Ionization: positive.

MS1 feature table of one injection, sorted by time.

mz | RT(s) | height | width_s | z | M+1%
595.562 | 957 | 4.5e1 | 5 | - | -
577.511 | 957 | 4.4e1 | 6 | - | -
450.356 | 957 | 1.7e1 | 5 | - | -
756.683 | 957 | 1.6e1 | 5 | - | -
666.643 | 957 | 3.7e1 | 3 | - | -
642.544 | 957 | 3.4e1 | 5 | - | -
618.556 | 958 | 6.5e1 | 24 | - | -
567.529 | 958 | 4.6e1 | 21 | - | -
605.536 | 958 | 4.4e1 | 12 | - | -
600.513 | 958 | 3.9e1 | 10 | - | -
572.487 | 958 | 3.5e1 | 4 | - | -
688.633 | 958 | 3.4e1 | 8 | - | -
651.615 | 958 | 2.8e1 | 6 | - | -
587.501 | 958 | 2.2e1 | 9 | - | -
142.993 | 958 | 1.8e1 | 7 | - | -
115.968 | 958 | 1.6e1 | 7 | - | -
545.452 | 958 | 1.4e1 | 4 | - | -
648.593 | 958 | 5.9e1 | 3 | - | -
574.501 | 958 | 5.0e1 | 7 | - | -
690.641 | 958 | 4.4e1 | 13 | - | -
526.491 | 958 | 4.1e1 | 4 | - | -
512.480 | 958 | 3.2e1 | 7 | - | -
670.573 | 958 | 2.8e1 | 5 | - | -
186.973 | 958 | 2.4e1 | 5 | - | -
684.578 | 958 | 2.3e1 | 4 | 1 | 56
514.498 | 958 | 1.6e1 | 6 | - | -
284.900 | 958 | 1.5e1 | 7 | - | -
538.500 | 959 | 6.7e1 | 13 | - | -
588.515 | 959 | 4.4e1 | 7 | - | -
496.447 | 959 | 3.0e1 | 3 | - | -
672.611 | 959 | 2.9e1 | 6 | - | -
665.624 | 959 | 2.5e1 | 2 | - | -
145.959 | 959 | 2.5e1 | 7 | - | -
226.946 | 959 | 2.0e1 | 6 | - | -
548.478 | 959 | 4.9e1 | 8 | - | -
510.468 | 959 | 4.7e1 | 3 | - | -
647.584 | 959 | 3.9e1 | 6 | - | -
756.495 | 959 | 3.7e1 | 4 | - | -
556.542 | 959 | 2.9e1 | 7 | - | -
427.277 | 959 | 2.8e1 | 9 | - | -
643.551 | 959 | 2.2e1 | 7 | - | -
165.997 | 959 | 1.1e1 | 6 | - | -
616.541 | 960 | 6.5e1 | 34 | - | -
563.496 | 960 | 3.5e1 | 9 | - | -
684.593 | 960 | 3.0e1 | 2 | - | -
593.545 | 960 | 5.3e1 | 6 | - | -
644.573 | 960 | 4.4e1 | 8 | - | -
674.600 | 960 | 4.4e1 | 3 | - | -
567.523 | 960 | 4.3e1 | 12 | - | -
700.607 | 960 | 3.0e1 | 4 | - | -
804.483 | 960 | 1.1e1 | 4 | - | -
522.466 | 961 | 4.6e1 | 5 | - | -
607.562 | 961 | 4.5e1 | 12 | - | -
672.594 | 961 | 3.9e1 | 9 | - | -
508.454 | 961 | 3.6e1 | 7 | - | -
782.506 | 961 | 2.7e1 | 4 | - | -
158.964 | 961 | 2.6e1 | 9 | - | -
243.881 | 961 | 2.4e1 | 10 | - | -
554.526 | 961 | 7.4e1 | 29 | - | -
622.578 | 961 | 7.3e1 | 15 | - | -
139.989 | 961 | 5.9e1 | 3 | - | -
510.463 | 961 | 4.4e1 | 4 | - | -
595.550 | 961 | 4.1e1 | 6 | - | -
551.502 | 961 | 3.8e1 | 5 | - | -
539.495 | 961 | 3.7e1 | 5 | - | -
500.487 | 961 | 2.2e1 | 7 | - | -
365.101 | 961 | 1.7e1 | 7 | - | -
540.518 | 962 | 6.1e1 | 5 | - | -
524.482 | 962 | 5.9e1 | 3 | - | -
397.270 | 962 | 5.2e1 | 7 | - | -
537.486 | 962 | 3.8e1 | 4 | - | -
600.517 | 962 | 3.5e1 | 5 | - | -
583.561 | 962 | 3.4e1 | 9 | - | -
506.432 | 962 | 2.5e1 | 6 | - | -
507.436 | 962 | 1.5e1 | 4 | - | -
648.600 | 962 | 6.6e1 | 4 | - | -
644.560 | 962 | 5.4e1 | 9 | - | -
589.511 | 962 | 3.3e1 | 9 | - | -
367.263 | 962 | 2.7e1 | 3 | - | -
573.484 | 962 | 2.6e1 | 5 | - | -
293.281 | 962 | 2.2e1 | 4 | - | -
720.676 | 962 | 2.2e1 | 3 | - | -
170.094 | 962 | 1.2e1 | 5 | - | -
608.571 | 963 | 7.1e1 | 4 | - | -
618.561 | 963 | 6.5e1 | 6 | - | -
588.507 | 963 | 5.2e1 | 9 | - | -
602.512 | 963 | 4.8e1 | 3 | - | -
569.547 | 963 | 3.9e1 | 11 | - | -
141.962 | 963 | 3.8e1 | 5 | - | -
542.521 | 963 | 3.2e1 | 7 | - | -
103.961 | 963 | 2.2e1 | 17 | - | -
675.622 | 963 | 1.9e1 | 3 | - | -
634.585 | 963 | 6.9e1 | 3 | - | -
579.523 | 963 | 4.3e1 | 4 | - | -
692.657 | 963 | 3.4e1 | 4 | - | -
587.483 | 963 | 2.7e1 | 8 | - | -
700.627 | 963 | 2.4e1 | 6 | - | -
509.446 | 963 | 1.9e1 | 6 | - | -
500.475 | 963 | 1.6e1 | 5 | - | -
609.566 | 964 | 4.2e1 | 7 | - | -
560.471 | 964 | 3.9e1 | 7 | - | -
623.590 | 964 | 3.8e1 | 6 | - | -
586.499 | 964 | 3.2e1 | 5 | - | -
498.468 | 964 | 3.2e1 | 8 | - | -
546.456 | 964 | 3.1e1 | 3 | - | -
141.002 | 964 | 2.8e1 | 4 | - | -
273.160 | 964 | 2.6e1 | 7 | - | -
145.954 | 964 | 2.4e1 | 6 | - | -
497.462 | 964 | 2.2e1 | 7 | - | -
427.294 | 964 | 2.0e1 | 7 | - | -
690.629 | 965 | 4.6e1 | 5 | 1 | 61
614.520 | 965 | 4.0e1 | 9 | - | -
642.553 | 965 | 3.8e1 | 5 | - | -
535.463 | 965 | 2.9e1 | 8 | - | -
677.600 | 965 | 2.7e1 | 5 | - | -
597.580 | 965 | 2.5e1 | 4 | - | -
561.469 | 965 | 2.4e1 | 6 | - | -
229.136 | 965 | 2.3e1 | 10 | - | -
538.499 | 965 | 6.5e1 | 16 | - | -
524.491 | 965 | 5.0e1 | 4 | - | -
638.610 | 966 | 5.4e1 | 15 | - | -
628.523 | 966 | 4.3e1 | 3 | - | -
633.565 | 966 | 3.5e1 | 10 | - | -
649.597 | 966 | 3.1e1 | 8 | - | -
575.495 | 966 | 3.1e1 | 5 | - | -
413.250 | 966 | 3.0e1 | 3 | - | -
782.520 | 966 | 2.4e1 | 3 | - | -
504.413 | 966 | 1.7e1 | 7 | - | -
577.504 | 966 | 4.1e1 | 8 | - | -
532.453 | 966 | 3.5e1 | 10 | - | -
496.451 | 966 | 2.8e1 | 4 | - | -
101.513 | 966 | 1.4e1 | 5 | - | -
574.495 | 967 | 5.0e1 | 9 | - | -
637.588 | 967 | 3.9e1 | 4 | - | -
631.548 | 967 | 3.0e1 | 4 | - | -
615.525 | 967 | 2.9e1 | 3 | - | -
555.531 | 967 | 2.8e1 | 16 | - | -
494.437 | 967 | 2.7e1 | 6 | - | -
215.123 | 967 | 2.3e1 | 6 | - | -
539.505 | 967 | 3.1e1 | 4 | - | -
590.524 | 968 | 7.6e1 | 13 | - | -
616.531 | 968 | 4.7e1 | 5 | - | -
678.636 | 968 | 4.6e1 | 9 | - | -
642.542 | 968 | 3.9e1 | 6 | - | -
756.491 | 968 | 2.9e1 | 3 | - | -
112.524 | 968 | 2.2e1 | 10 | - | -
635.399 | 968 | 1.2e1 | 5 | - | -
632.566 | 968 | 6.7e1 | 30 | - | -
678.619 | 968 | 5.0e1 | 9 | - | -
673.582 | 968 | 3.3e1 | 4 | - | -
563.490 | 968 | 3.1e1 | 7 | - | -
575.484 | 968 | 3.0e1 | 4 | - | -
496.467 | 968 | 2.3e1 | 4 | - | -
182.186 | 968 | 2.3e1 | 4 | - | -
601.517 | 968 | 2.1e1 | 6 | - | -
480.413 | 968 | 1.6e1 | 5 | - | -
650.613 | 969 | 5.9e1 | 4 | - | -
630.551 | 969 | 5.1e1 | 14 | 1 | 58
526.494 | 969 | 4.6e1 | 7 | - | -
539.496 | 969 | 3.3e1 | 3 | - | -
718.665 | 969 | 2.7e1 | 4 | - | -
226.948 | 969 | 1.8e1 | 5 | - | -
618.550 | 969 | 7.2e1 | 6 | - | -
524.484 | 969 | 4.6e1 | 5 | - | -
605.548 | 969 | 3.6e1 | 6 | - | -
273.156 | 969 | 2.8e1 | 4 | - | -
559.473 | 969 | 1.6e1 | 6 | - | -
582.552 | 970 | 7.2e1 | 6 | - | -
562.501 | 970 | 6.7e1 | 7 | - | -
610.577 | 970 | 6.3e1 | 13 | - | -
662.611 | 970 | 6.2e1 | 19 | - | -
591.526 | 970 | 4.7e1 | 14 | - | -
689.608 | 970 | 2.4e1 | 4 | - | -
528.503 | 970 | 2.1e1 | 5 | - | -
736.645 | 970 | 1.5e1 | 4 | - | -
634.583 | 970 | 7.4e1 | 11 | - | -
593.537 | 970 | 5.2e1 | 30 | - | -
603.520 | 970 | 3.8e1 | 5 | - | -
598.589 | 970 | 3.0e1 | 8 | - | -
587.491 | 970 | 2.4e1 | 5 | - | -
602.522 | 971 | 5.8e1 | 21 | - | -
688.617 | 971 | 3.9e1 | 11 | - | -
621.575 | 971 | 3.5e1 | 4 | - | -
653.638 | 971 | 2.5e1 | 2 | - | -
521.448 | 971 | 2.1e1 | 12 | - | -
129.990 | 971 | 1.6e1 | 4 | - | -
529.331 | 971 | 1.4e1 | 5 | - | -
144.984 | 971 | 6.8e1 | 16 | - | -
624.594 | 971 | 6.1e1 | 26 | - | -
579.529 | 971 | 4.2e1 | 7 | - | -
617.542 | 971 | 3.1e1 | 8 | - | -
589.507 | 971 | 2.8e1 | 11 | - | -
704.655 | 971 | 2.6e1 | 6 | - | -
136.023 | 971 | 1.3e1 | 4 | - | -
492.423 | 971 | 1.1e1 | 4 | - | -
550.492 | 972 | 5.9e1 | 4 | - | -
638.606 | 972 | 5.2e1 | 6 | - | -
692.653 | 972 | 3.9e1 | 6 | - | -
637.600 | 972 | 3.5e1 | 4 | - | -
615.518 | 972 | 2.6e1 | 4 | - | -
284.288 | 972 | 1.2e1 | 5 | - | -
596.567 | 972 | 6.5e1 | 3 | - | -
638.615 | 972 | 4.8e1 | 8 | - | -
522.464 | 972 | 4.3e1 | 5 | - | -
534.467 | 972 | 3.7e1 | 17 | - | -
570.560 | 972 | 2.5e1 | 5 | - | -
103.963 | 972 | 1.8e1 | 5 | - | -
519.416 | 972 | 1.5e1 | 6 | - | -
608.565 | 973 | 7.4e1 | 11 | - | -
524.490 | 973 | 4.8e1 | 4 | - | -
664.623 | 973 | 4.7e1 | 8 | - | -
647.576 | 973 | 3.8e1 | 10 | - | -
663.608 | 973 | 3.4e1 | 6 | - | -
541.510 | 973 | 2.6e1 | 4 | - | -
140.998 | 973 | 2.5e1 | 2 | - | -
243.877 | 973 | 2.2e1 | 4 | - | -
648.599 | 973 | 6.3e1 | 8 | - | -
610.588 | 973 | 6.0e1 | 6 | - | -
672.586 | 973 | 4.5e1 | 5 | - | -
560.480 | 973 | 4.2e1 | 8 | - | -
510.457 | 973 | 4.0e1 | 4 | 1 | 51
642.556 | 973 | 3.7e1 | 4 | - | -
585.457 | 973 | 2.1e1 | 10 | - | -
158.962 | 973 | 2.0e1 | 3 | - | -
359.219 | 973 | 1.2e1 | 5 | - | -
549.469 | 974 | 3.0e1 | 4 | - | -
103.958 | 974 | 2.3e1 | 4 | - | -
730.673 | 974 | 2.2e1 | 4 | - | -
129.993 | 974 | 1.8e1 | 7 | - | -
226.947 | 974 | 3.1e1 | 10 | - | -
124.090 | 974 | 1.2e1 | 4 | - | -
632.561 | 975 | 6.2e1 | 5 | - | -
548.479 | 975 | 4.9e1 | 6 | - | -
674.599 | 975 | 3.8e1 | 3 | - | -
609.562 | 975 | 3.5e1 | 3 | - | -
686.600 | 975 | 3.1e1 | 11 | - | -
570.551 | 975 | 3.0e1 | 3 | - | -
494.444 | 975 | 2.4e1 | 7 | - | -
673.602 | 975 | 2.3e1 | 7 | - | -
182.190 | 975 | 2.1e1 | 7 | - | -
648.586 | 975 | 5.5e1 | 4 | - | -
621.565 | 975 | 4.7e1 | 9 | - | -
510.468 | 975 | 3.8e1 | 6 | - | -
158.965 | 975 | 2.8e1 | 5 | - | -
547.453 | 975 | 2.0e1 | 7 | - | -
640.644 | 975 | 1.6e1 | 5 | - | -
413.248 | 976 | 3.9e1 | 5 | - | -
338.324 | 976 | 2.7e1 | 15 | - | -
726.627 | 976 | 1.9e1 | 6 | - | -
656.184 | 976 | 1.7e1 | 5 | - | -
717.638 | 976 | 1.7e1 | 5 | - | -
157.087 | 976 | 1.1e1 | 5 | - | -
632.572 | 976 | 6.4e1 | 7 | - | -
611.578 | 976 | 3.7e1 | 4 | - | -
229.135 | 976 | 2.9e1 | 8 | - | -
471.309 | 976 | 2.6e1 | 5 | - | -
756.503 | 976 | 2.1e1 | 5 | - | -
704.641 | 977 | 3.4e1 | 5 | - | -
170.101 | 977 | 2.0e1 | 8 | - | -
780.498 | 977 | 1.7e1 | 7 | - | -
648.597 | 977 | 5.9e1 | 4 | - | -
585.476 | 977 | 2.1e1 | 3 | - | -
355.258 | 977 | 1.1e1 | 4 | - | -
526.495 | 978 | 4.6e1 | 14 | - | -
565.513 | 978 | 4.4e1 | 29 | - | -
677.614 | 978 | 3.1e1 | 7 | - | -
572.472 | 978 | 3.1e1 | 5 | - | -
700.615 | 978 | 2.9e1 | 6 | - | -
558.469 | 978 | 2.1e1 | 3 | - | -
186.151 | 978 | 1.8e1 | 3 | - | -
937.523 | 978 | 1.7e1 | 4 | - | -
102.130 | 978 | 1.7e1 | 8 | - | -
490.409 | 978 | 1.4e1 | 8 | - | -
217.103 | 978 | 1.3e1 | 11 | - | -
243.879 | 978 | 1.2e1 | 6 | - | -
610.575 | 978 | 6.3e1 | 7 | - | -
607.551 | 978 | 5.4e1 | 10 | - | -
630.546 | 978 | 5.0e1 | 11 | - | -
622.578 | 979 | 6.3e1 | 6 | - | -
524.482 | 979 | 5.8e1 | 7 | - | -
637.590 | 979 | 3.4e1 | 3 | - | -
675.615 | 979 | 2.1e1 | 6 | - | -
583.570 | 979 | 2.1e1 | 4 | - | -
567.304 | 979 | 1.7e1 | 4 | - | -
397.267 | 979 | 1.5e1 | 5 | - | -
685.580 | 979 | 1.5e1 | 4 | - | -
564.509 | 979 | 7.0e1 | 12 | - | -
540.511 | 979 | 6.1e1 | 18 | - | -
596.567 | 979 | 5.7e1 | 4 | - | -
616.528 | 979 | 5.5e1 | 6 | - | -
602.512 | 979 | 4.8e1 | 5 | - | -
644.574 | 979 | 4.8e1 | 10 | - | -
579.518 | 979 | 4.8e1 | 7 | - | -
539.493 | 979 | 3.3e1 | 3 | - | -
656.566 | 979 | 3.2e1 | 5 | - | -
215.122 | 979 | 3.1e1 | 4 | - | -
714.634 | 979 | 2.4e1 | 6 | - | -
512.479 | 980 | 3.3e1 | 6 | - | -
696.623 | 980 | 3.0e1 | 4 | - | -
597.563 | 980 | 2.8e1 | 7 | - | -
136.027 | 980 | 1.9e1 | 9 | - | -
124.093 | 980 | 1.1e1 | 6 | - | -
639.174 | 980 | 4.0e1 | 4 | - | -
628.528 | 980 | 3.4e1 | 8 | - | -
273.159 | 980 | 3.2e1 | 7 | - | -
639.606 | 980 | 2.8e1 | 4 | - | -
496.460 | 980 | 2.8e1 | 11 | - | -
698.591 | 980 | 2.5e1 | 4 | - | -
103.965 | 980 | 2.4e1 | 10 | - | -
145.957 | 980 | 1.5e1 | 12 | - | -
576.511 | 981 | 6.2e1 | 10 | - | -
550.495 | 981 | 5.8e1 | 16 | - | -
596.575 | 981 | 5.1e1 | 5 | - | -
146.981 | 981 | 3.1e1 | 25 | - | -
555.523 | 981 | 2.3e1 | 3 | - | -
468.431 | 981 | 1.2e1 | 5 | - | -
590.521 | 981 | 6.2e1 | 16 | - | -
666.631 | 981 | 4.1e1 | 3 | - | -
692.648 | 981 | 3.7e1 | 8 | - | -
661.587 | 981 | 3.2e1 | 5 | - | -
265.955 | 981 | 2.6e1 | 7 | - | -
654.545 | 981 | 2.2e1 | 5 | - | -
582.559 | 982 | 6.0e1 | 13 | - | -
588.510 | 982 | 4.3e1 | 6 | - | -
649.596 | 982 | 3.5e1 | 5 | - | -
139.989 | 982 | 3.1e1 | 4 | - | -
143.962 | 982 | 3.0e1 | 10 | - | -
597.568 | 982 | 2.6e1 | 5 | - | -
668.566 | 982 | 2.4e1 | 4 | - | -
604.543 | 982 | 6.9e1 | 6 | 1 | 62
582.552 | 982 | 6.7e1 | 11 | - | -
144.987 | 982 | 5.7e1 | 7 | - | -
563.491 | 982 | 2.6e1 | 4 | - | -
684.596 | 982 | 2.6e1 | 4 | - | -
660.584 | 983 | 4.7e1 | 5 | - | -
569.540 | 983 | 4.1e1 | 4 | - | -
690.633 | 983 | 3.7e1 | 10 | - | -
665.612 | 983 | 2.5e1 | 5 | - | -
494.435 | 983 | 2.4e1 | 5 | - | -
215.118 | 983 | 2.1e1 | 2 | - | -
717.647 | 983 | 1.6e1 | 4 | - | -
484.447 | 983 | 1.6e1 | 3 | - | -
184.982 | 983 | 3.6e1 | 10 | - | -
575.488 | 983 | 3.1e1 | 5 | - | -
546.471 | 983 | 2.5e1 | 5 | - | -
527.503 | 983 | 2.3e1 | 11 | - | -
547.454 | 983 | 2.1e1 | 5 | - | -
618.555 | 984 | 6.6e1 | 15 | - | -
644.568 | 984 | 4.3e1 | 4 | - | -
704.644 | 984 | 3.5e1 | 4 | - | -
574.490 | 984 | 3.4e1 | 3 | - | -
265.959 | 984 | 2.9e1 | 3 | - | -
539.495 | 984 | 2.8e1 | 10 | - | -
520.447 | 984 | 2.6e1 | 5 | - | -
618.086 | 984 | 2.5e1 | 7 | - | -
927.172 | 984 | 1.5e1 | 5 | - | -
748.687 | 984 | 1.2e1 | 4 | - | -
632.562 | 984 | 5.3e1 | 4 | - | -
591.517 | 984 | 4.5e1 | 10 | - | -
588.499 | 984 | 4.0e1 | 4 | - | -
614.533 | 984 | 4.0e1 | 4 | - | -
471.304 | 984 | 2.4e1 | 4 | - | -
559.441 | 984 | 2.1e1 | 5 | - | -
521.439 | 984 | 2.1e1 | 3 | - | -
129.990 | 984 | 1.9e1 | 6 | - | -
470.446 | 984 | 1.4e1 | 6 | - | -
105.958 | 984 | 1.3e1 | 6 | - | -
596.562 | 985 | 6.5e1 | 4 | - | -
648.588 | 985 | 5.6e1 | 4 | - | -
536.482 | 985 | 4.9e1 | 18 | - | -
577.509 | 985 | 3.7e1 | 4 | - | -
601.492 | 985 | 2.4e1 | 9 | - | -
620.571 | 985 | 6.9e1 | 4 | - | -
670.572 | 985 | 3.8e1 | 6 | - | -
658.586 | 985 | 3.7e1 | 5 | - | -
413.253 | 985 | 3.2e1 | 5 | - | -
645.571 | 985 | 2.8e1 | 13 | - | -
587.478 | 985 | 2.5e1 | 5 | - | -
643.552 | 985 | 1.6e1 | 6 | - | -
634.579 | 986 | 5.8e1 | 13 | - | -
662.604 | 986 | 5.2e1 | 4 | - | -
678.630 | 986 | 3.9e1 | 5 | - | -
623.582 | 986 | 3.6e1 | 7 | - | -
615.514 | 986 | 3.4e1 | 5 | - | -
541.514 | 986 | 2.7e1 | 4 | - | -
102.133 | 986 | 2.4e1 | 18 | - | -
559.466 | 986 | 1.7e1 | 4 | - | -
721.496 | 986 | 1.6e1 | 6 | - | -
518.440 | 986 | 1.4e1 | 5 | - | -
331.195 | 986 | 1.2e1 | 5 | - | -
626.151 | 986 | 6.8e1 | 7 | 1 | 39
676.613 | 986 | 4.9e1 | 6 | - | -
660.600 | 986 | 4.3e1 | 4 | - | -
586.488 | 986 | 3.0e1 | 8 | - | -
182.190 | 986 | 2.4e1 | 9 | - | -
684.578 | 986 | 2.3e1 | 4 | - | -
632.073 | 986 | 1.1e1 | 5 | - | -
562.489 | 987 | 5.3e1 | 9 | - | -
600.494 | 987 | 4.0e1 | 3 | - | -
577.520 | 987 | 3.4e1 | 4 | - | -
